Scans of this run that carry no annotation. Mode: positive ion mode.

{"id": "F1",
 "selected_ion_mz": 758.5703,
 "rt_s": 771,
 "ions": [[758.5709, 28], [756.9903, 5], [756.5397, 5], [756.4941, 8], [755.5422, 11], [754.5331, 7], [572.4786, 4], [185.0759, 8], [184.0737, 100], [146.9817, 5], [125.0005, 4]]}

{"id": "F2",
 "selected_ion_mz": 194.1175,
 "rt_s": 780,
 "ions": [[194.1150, 100], [135.0472, 16], [120.0484, 9]]}

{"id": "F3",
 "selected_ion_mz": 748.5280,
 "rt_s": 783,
 "ions": [[748.5247, 100], [746.5789, 7], [745.5685, 10], [745.5042, 15], [744.4874, 5], [702.4462, 8], [609.5233, 7], [608.5154, 17], [607.5037, 35], [486.2997, 5], [484.2844, 13], [390.2708, 5], [389.2658, 16], [388.2663, 34], [385.2880, 8], [364.3049, 6], [363.2745, 9], [362.2749, 18], [361.2721, 80], [330.2785, 5], [291.2904, 7], [290.2778, 5], [203.1792, 10], [187.1491, 5], [184.0744, 41], [164.0080, 7], [135.1189, 6], [133.1016, 5], [131.0895, 5], [130.0581, 5], [121.1004, 12], [119.0837, 11], [109.1032, 6], [95.0872, 9], [86.0970, 6], [81.0710, 11]]}

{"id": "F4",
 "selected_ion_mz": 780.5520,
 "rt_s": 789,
 "ions": [[780.5519, 100], [778.5701, 3], [777.5627, 9], [776.5574, 6], [723.4839, 2], [722.4818, 8], [721.4772, 22], [636.5425, 3], [598.4885, 8], [597.4869, 20], [576.5104, 5], [575.5054, 8], [392.2951, 4], [386.2773, 5], [385.2737, 13], [185.0776, 3], [184.0743, 51], [146.9824, 25], [86.0972, 5]]}

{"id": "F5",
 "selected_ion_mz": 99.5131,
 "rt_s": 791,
 "ions": [[98.0097, 8], [97.0092, 100], [89.9430, 8], [89.0033, 13], [88.0044, 24], [78.9940, 12], [76.9385, 12]]}

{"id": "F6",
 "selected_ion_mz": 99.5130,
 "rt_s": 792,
 "ions": [[97.0098, 100], [92.9455, 16], [88.0032, 54], [78.9982, 18]]}

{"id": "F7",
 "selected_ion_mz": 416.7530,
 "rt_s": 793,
 "ions": [[383.7561, 41], [373.2440, 50], [363.2247, 33], [361.1677, 47], [339.1967, 43], [338.1376, 37], [329.1593, 69], [310.1440, 37], [302.9307, 41], [298.9699, 36], [286.1438, 49], [279.9065, 39], [239.0215, 36], [235.0512, 34], [234.9415, 34], [226.0157, 33], [224.0466, 41], [213.0481, 39], [203.0372, 43], [202.0092, 49], [194.9979, 34], [189.0084, 37], [187.9294, 33], [184.0768, 33], [181.0507, 37], [178.0384, 36], [177.0069, 37], [169.0150, 100], [163.9925, 34], [153.9950, 36], [148.9881, 34], [142.9978, 37], [138.9852, 33], [93.0686, 54], [87.1007, 69], [86.0967, 40]]}

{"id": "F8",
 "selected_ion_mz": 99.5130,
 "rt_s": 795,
 "ions": [[98.0032, 9], [97.0632, 6], [97.0106, 100], [88.0055, 28], [83.9956, 5], [83.0016, 7]]}

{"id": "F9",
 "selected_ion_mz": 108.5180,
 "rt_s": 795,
 "ions": [[106.0130, 27], [100.0155, 13], [98.9503, 12], [98.0135, 100], [97.0140, 19], [88.0054, 35], [78.0003, 20]]}

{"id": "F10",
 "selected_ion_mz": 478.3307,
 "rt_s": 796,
 "ions": [[476.3281, 55], [469.0861, 76], [458.1940, 55], [454.4972, 45], [453.0237, 61], [451.2521, 47], [449.7126, 55], [440.6768, 51], [439.1990, 59], [437.7077, 61], [436.7035, 76], [434.2214, 71], [429.8235, 55], [420.2465, 82], [419.9075, 59], [408.6650, 65], [407.7729, 84], [405.2465, 55], [399.9896, 49], [381.2993, 45], [369.3383, 45], [339.2904, 76], [339.1635, 51], [330.9121, 47], [306.2382, 49], [273.8665, 47], [272.9747, 51], [255.7241, 75], [253.8470, 43], [210.9540, 55], [185.1298, 43], [163.0175, 84], [118.0024, 73], [111.1160, 47], [91.0464, 69], [86.0982, 100]]}

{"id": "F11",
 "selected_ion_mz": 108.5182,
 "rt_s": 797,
 "ions": [[107.0144, 15], [106.1001, 8], [106.0159, 13], [105.0138, 16], [104.0190, 16], [101.0140, 18], [98.0143, 100], [97.0110, 27], [96.0366, 16], [96.0142, 29], [95.0123, 9], [94.0126, 11], [89.0035, 11], [88.0027, 12], [87.0053, 13], [86.0031, 12], [85.9974, 9], [77.9989, 15]]}

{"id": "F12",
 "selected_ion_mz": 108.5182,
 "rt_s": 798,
 "ions": [[106.9663, 11], [106.0179, 32], [103.9541, 17], [99.0095, 20], [98.0152, 80], [97.0107, 46], [96.0094, 100], [90.9479, 16], [87.0041, 46], [86.0090, 14], [78.0011, 23], [77.0009, 17]]}

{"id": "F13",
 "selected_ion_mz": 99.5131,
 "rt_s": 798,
 "ions": [[98.0075, 23], [97.0099, 100], [96.0079, 29], [92.9527, 7], [89.0053, 11], [88.0203, 14], [87.0030, 11], [78.9974, 7]]}

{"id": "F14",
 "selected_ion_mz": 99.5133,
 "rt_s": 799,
 "ions": [[98.0051, 7], [97.9871, 6], [97.0288, 17], [97.0106, 100], [96.9130, 8], [96.0101, 23], [88.0254, 7], [88.0037, 27], [87.0065, 43], [79.0889, 7], [74.9363, 8]]}

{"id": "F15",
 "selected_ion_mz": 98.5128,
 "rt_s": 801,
 "ions": [[97.0098, 47], [96.0103, 81], [95.9192, 6], [89.9459, 6], [88.9507, 9], [88.0134, 12], [87.0048, 100], [85.9966, 11], [77.9967, 10]]}

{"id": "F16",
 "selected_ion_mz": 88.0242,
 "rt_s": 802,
 "ions": [[88.0218, 50], [86.0065, 38], [77.9993, 100], [77.0580, 36]]}

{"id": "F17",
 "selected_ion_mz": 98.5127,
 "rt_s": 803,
 "ions": [[97.0109, 28], [96.1180, 4], [96.1082, 4], [96.0098, 100], [95.0173, 5], [90.9527, 4], [87.0044, 86], [86.0070, 24], [78.0006, 7]]}

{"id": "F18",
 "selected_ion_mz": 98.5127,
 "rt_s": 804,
 "ions": [[97.0102, 10], [96.0098, 96], [95.0127, 11], [90.9506, 6], [88.9499, 6], [87.0053, 100], [86.0096, 6], [77.9934, 4]]}

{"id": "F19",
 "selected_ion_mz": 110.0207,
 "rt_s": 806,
 "ions": [[108.0185, 5], [105.0146, 10], [99.0140, 31], [98.0148, 9], [97.0103, 5], [96.0102, 75], [88.0050, 5], [87.0050, 100], [86.0073, 7], [77.9992, 4]]}

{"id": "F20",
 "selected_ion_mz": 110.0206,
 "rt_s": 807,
 "ions": [[108.0193, 5], [105.0153, 9], [99.0136, 40], [98.0173, 14], [97.0089, 6], [96.0105, 90], [88.0070, 4], [87.0049, 100], [86.0076, 6]]}

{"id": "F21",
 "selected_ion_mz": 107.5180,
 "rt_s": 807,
 "ions": [[104.0167, 19], [99.0159, 23], [95.0127, 35], [88.9388, 21], [88.0241, 13], [87.0048, 13], [86.0066, 100]]}

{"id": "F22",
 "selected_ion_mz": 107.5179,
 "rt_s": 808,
 "ions": [[105.0143, 32], [97.9527, 21], [96.0079, 100], [95.0116, 31], [90.9045, 31], [88.0048, 34], [87.0051, 80], [86.0075, 51]]}

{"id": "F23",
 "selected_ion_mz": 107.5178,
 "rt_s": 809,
 "ions": [[98.0480, 15], [95.0152, 100], [93.0218, 31], [90.9461, 20], [86.9947, 40], [86.0080, 40], [85.9860, 23], [85.9454, 15]]}

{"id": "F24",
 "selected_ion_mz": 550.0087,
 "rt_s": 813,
 "ions": [[545.9365, 4], [538.4995, 12], [537.5056, 8], [536.9997, 8], [528.4971, 4], [527.9875, 8], [527.4982, 31], [526.9932, 100], [526.0007, 7], [256.9654, 4], [246.9178, 6], [245.9407, 4], [185.9540, 6], [151.9811, 5], [133.9712, 26], [131.9755, 8], [115.9597, 21]]}

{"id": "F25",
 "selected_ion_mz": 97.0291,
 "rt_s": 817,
 "ions": [[97.0268, 9], [95.0103, 6], [87.0044, 100], [85.0099, 7], [78.0001, 6]]}

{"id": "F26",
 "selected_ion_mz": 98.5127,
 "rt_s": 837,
 "ions": [[96.0102, 100], [90.9506, 10], [87.0066, 53]]}

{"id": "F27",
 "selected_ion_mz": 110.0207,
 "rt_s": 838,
 "ions": [[105.0148, 9], [99.9488, 6], [99.0150, 39], [97.0321, 4], [96.0097, 68], [93.0205, 4], [87.0047, 100]]}

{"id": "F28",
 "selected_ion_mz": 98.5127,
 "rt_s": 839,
 "ions": [[96.0106, 100], [95.0151, 6], [90.9472, 4], [88.0250, 5], [87.0044, 59], [86.0082, 12]]}

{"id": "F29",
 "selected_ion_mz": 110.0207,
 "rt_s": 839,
 "ions": [[105.0157, 15], [99.0138, 28], [98.0152, 8], [96.0102, 98], [90.9485, 4], [87.0055, 100], [77.9989, 5]]}

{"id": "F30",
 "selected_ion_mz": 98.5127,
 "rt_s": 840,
 "ions": [[96.0097, 61], [95.9469, 5], [95.0146, 9], [87.0051, 100], [86.0114, 5]]}

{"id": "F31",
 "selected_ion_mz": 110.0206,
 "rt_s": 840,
 "ions": [[110.0234, 5], [106.0146, 5], [105.0156, 14], [99.0129, 28], [98.9892, 4], [98.0154, 7], [97.0125, 6], [96.0099, 100], [87.0049, 96], [77.9988, 8]]}

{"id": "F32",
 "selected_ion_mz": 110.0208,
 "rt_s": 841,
 "ions": [[108.0167, 10], [105.0144, 7], [99.0131, 36], [98.0162, 6], [96.0102, 87], [95.0176, 6], [87.0046, 100], [86.0050, 8]]}

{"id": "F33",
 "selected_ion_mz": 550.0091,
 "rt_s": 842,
 "ions": [[538.9789, 5], [538.4976, 9], [537.0009, 5], [527.4958, 29], [526.9944, 100], [526.5038, 7], [525.9875, 13], [319.9315, 5], [247.9371, 15], [212.9218, 6], [151.9807, 9], [133.9689, 16], [131.9730, 6], [116.9597, 4], [74.9354, 4]]}

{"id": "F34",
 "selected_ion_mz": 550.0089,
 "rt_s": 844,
 "ions": [[538.5127, 7], [538.4856, 9], [528.0037, 13], [527.9495, 5], [527.5007, 15], [526.9948, 100], [520.0136, 4], [495.4248, 4], [470.9875, 6], [321.9201, 5], [151.9741, 5], [133.9702, 17], [115.9607, 10]]}

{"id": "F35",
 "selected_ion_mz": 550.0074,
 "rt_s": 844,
 "ions": [[539.0015, 5], [538.5075, 9], [537.0015, 5], [527.9867, 5], [527.4942, 26], [526.9918, 100], [526.5006, 6], [453.9508, 4], [250.9116, 6], [247.9320, 5], [133.9722, 9], [115.9594, 9]]}

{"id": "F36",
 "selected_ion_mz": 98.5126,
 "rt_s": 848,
 "ions": [[96.0102, 100], [87.0348, 9], [87.0060, 100], [86.0069, 13]]}

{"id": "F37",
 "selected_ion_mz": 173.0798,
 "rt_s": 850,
 "ions": [[173.0797, 23], [170.9502, 10], [168.9248, 9], [165.0068, 9], [155.9771, 8], [155.0808, 8], [154.9691, 22], [150.0135, 100], [149.9423, 14], [148.9707, 8], [141.9627, 9], [140.0312, 7], [139.9771, 11], [132.0036, 15], [125.9618, 8], [122.0077, 8], [104.0077, 11], [90.9049, 6], [84.9598, 5]]}

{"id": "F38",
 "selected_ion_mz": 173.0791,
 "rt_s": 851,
 "ions": [[173.0795, 82], [168.0218, 10], [165.9901, 16], [162.0128, 12], [159.9725, 10], [158.9519, 12], [154.9683, 22], [153.9581, 7], [151.9835, 9], [151.9587, 8], [150.0164, 100], [149.9951, 7], [149.9815, 9], [149.9430, 20], [148.9787, 19], [132.9805, 9], [132.0026, 18], [131.9386, 12], [122.0214, 11]]}

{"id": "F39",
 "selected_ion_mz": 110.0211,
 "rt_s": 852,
 "ions": [[110.0208, 6], [105.0151, 14], [101.8784, 6], [99.9707, 9], [99.9467, 7], [99.0142, 33], [98.0175, 7], [96.0104, 92], [95.0326, 8], [90.9482, 10], [88.0033, 5], [87.0050, 100], [78.0019, 8]]}

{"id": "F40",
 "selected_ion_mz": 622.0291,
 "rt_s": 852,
 "ions": [[622.0321, 100], [569.5750, 2], [559.0291, 2], [557.9913, 3], [557.9458, 1], [554.7995, 2], [540.9986, 2], [540.0009, 11], [519.9815, 2], [487.8096, 2], [477.9909, 1], [475.9929, 3], [474.3919, 2], [455.9698, 2], [439.8332, 2], [437.9600, 1], [411.9861, 1], [395.9581, 2], [393.9731, 3], [371.9611, 2], [349.9236, 2], [336.8273, 1], [331.9595, 3], [329.9705, 2], [289.9424, 5], [271.9347, 2], [247.9406, 3], [244.9191, 2], [232.9357, 1], [204.9732, 3], [183.9566, 2], [182.9685, 2], [171.9568, 1], [158.9699, 1], [125.9885, 1], [118.9986, 2]]}

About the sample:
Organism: Mus musculus
Mass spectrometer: Bruker impact HD (Q-TOF)
Preparation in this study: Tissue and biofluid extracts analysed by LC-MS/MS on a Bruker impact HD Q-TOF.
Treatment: saline (vehicle control)
Material: colon
Time: embryonic day 17.5
Project: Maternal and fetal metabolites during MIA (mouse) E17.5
